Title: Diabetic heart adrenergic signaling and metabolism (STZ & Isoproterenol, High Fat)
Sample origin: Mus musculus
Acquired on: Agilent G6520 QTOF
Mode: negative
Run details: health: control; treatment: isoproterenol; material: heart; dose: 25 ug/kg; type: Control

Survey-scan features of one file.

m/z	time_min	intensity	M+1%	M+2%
377.465	24.54	8.2e2	-	-
290.482	24.57	3.6e3	32	-
231.519	24.57	1.6e3	-	-
293.875	24.57	1.6e3	-	-
294.977	24.57	8.4e2	-	-
338.474	24.59	2.8e3	-	-
382.082	24.59	2.7e3	20	-
266.074	24.59	1.9e3	-	-
506.008	24.59	1.4e3	-	-
347.028	24.59	1.2e3	-	-
377.461	24.59	9.3e2	-	-
347.478	24.59	8.1e2	-	-
541.982	24.59	7.9e2	-	-
346.038	24.60	3.5e3	-	-
206.056	24.60	2.6e3	-	-
194.899	24.60	2.2e3	-	-
114.995	24.60	1.1e3	-	-
250.043	24.60	1.0e3	-	-
504.001	24.60	9.3e2	-	-
566.013	24.60	8.0e2	-	-
499.999	24.62	3.8e3	20	18
269.503	24.62	2.8e3	29	-
581.974	24.62	2.0e3	32	23
312.484	24.62	1.8e3	-	-
599.984	24.62	1.8e3	31	-
352.838	24.62	1.5e3	25	-
370.850	24.62	1.4e3	-	-
78.953	24.62	1.2e3	-	-
342.469	24.62	9.4e2	-	-
503.995	24.62	8.8e2	-	-
299.485	24.64	2.5e3	29	-
294.874	24.64	1.4e3	-	-
312.979	24.64	1.1e3	-	-
561.999	24.64	1.0e3	-	-
625.977	24.64	8.6e2	-	-
442.045	24.64	8.3e2	-	-
172.513	24.65	3.2e3	-	-
329.470	24.65	1.3e3	-	-
677.960	24.65	9.4e2	-	-
162.068	24.65	8.3e2	-	-
